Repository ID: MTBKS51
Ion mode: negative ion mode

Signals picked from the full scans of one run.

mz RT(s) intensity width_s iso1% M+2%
218.863 219 8.1e0 3 - -
217.857 220 1.1e1 4 - -
174.876 220 1.0e1 4 - -
145.930 220 7.1e0 4 - -
180.964 220 4.1e0 2 - -
118.992 220 6.1e0 6 - -
183.017 221 1.4e1 3 - -
103.916 221 1.1e1 5 - -
182.906 221 3.8e0 2 - -
162.985 222 1.2e1 2 - -
190.054 223 1.1e1 4 - -
387.140 223 7.1e0 4 - -
178.979 224 1.0e1 12 - -
386.118 224 8.1e0 3 - -
190.922 224 7.1e0 4 - -
555.022 224 5.1e0 5 - -
775.164 224 1.5e1 5 - -
115.918 224 7.8e0 4 - -
793.122 225 2.3e1 3 - -
857.149 225 2.2e1 3 - -
742.229 225 2.2e1 4 - -
102.950 226 2.3e1 25 - -
162.981 226 1.1e1 5 - -
101.026 226 1.3e1 4 - -
134.988 226 1.1e1 6 - -
433.066 226 7.3e0 2 - -
103.921 227 1.5e1 8 - -
734.264 227 5.1e0 2 - -
371.095 228 3.0e1 4 - -
466.089 229 2.7e1 4 - -
117.926 229 1.1e1 6 - -
969.061 230 2.7e1 3 - -
851.118 230 1.7e1 2 - -
583.946 230 1.1e1 4 - -
922.117 230 3.1e1 3 - -
534.037 230 2.7e1 3 - -
1309.187 230 2.2e1 2 - -
208.040 230 2.1e1 3 - -
515.069 230 1.7e1 4 - -
475.100 230 1.4e1 6 - -
1227.241 230 1.2e1 2 - -
867.164 231 2.6e1 2 - -
855.180 231 2.6e1 3 - -
898.120 231 2.1e1 4 - -
797.189 231 9.1e0 4 - -
509.975 231 3.1e1 4 - -
535.044 231 2.9e1 3 - -
537.007 231 1.6e1 5 - -
132.867 231 1.1e1 3 - -
441.034 231 1.1e1 3 - -
631.962 232 1.5e1 3 - -
630.955 232 1.3e1 4 - -
784.127 232 1.2e1 4 - -
134.986 232 9.1e0 12 - -
178.064 232 8.4e0 4 - -
517.177 232 1.2e1 3 - -
594.166 233 1.9e1 3 - -
102.945 233 1.5e1 3 - -
719.087 233 5.1e0 3 - -
162.983 234 6.1e0 5 - -
455.093 234 9.7e0 5 - -
173.870 234 8.1e0 3 - -
479.923 235 7.8e0 3 - -
875.169 235 2.2e1 8 - -
475.046 236 2.3e1 2 - -
504.039 236 6.3e0 3 - -
529.021 238 6.1e0 4 - -
427.086 238 2.7e1 5 33 -
796.200 238 1.7e1 2 - -
810.137 238 1.7e1 3 - -
100.931 238 7.1e0 5 - -
456.030 239 2.0e1 3 - -
740.234 239 6.1e0 3 - -
769.209 239 2.1e1 8 - -
520.191 239 2.0e1 4 - -
117.929 239 1.3e1 4 - -
206.976 239 8.8e0 5 - -
183.015 240 1.6e1 8 - -
101.025 242 9.1e0 4 - -
179.059 242 9.1e0 5 - -
112.989 242 6.1e0 5 - -
103.922 243 1.7e1 6 - -
115.922 243 1.3e1 12 - -
607.144 243 9.5e0 3 - -
925.375 243 9.1e0 5 - -
879.323 244 2.6e1 6 - -
178.980 245 1.2e1 4 - -
173.869 245 9.7e0 4 - -
102.950 246 2.8e1 13 - -
681.245 246 1.9e1 4 - -
585.199 246 1.5e1 3 - -
161.044 246 4.5e0 5 - -
100.933 247 1.2e1 3 - -
808.090 247 6.1e0 5 - -
535.189 248 2.7e1 3 - -
748.274 248 1.2e1 8 - -
930.342 248 3.0e0 4 - -
146.937 248 1.2e1 7 - -
433.210 249 2.3e1 3 - -
151.924 249 4.1e0 5 - -
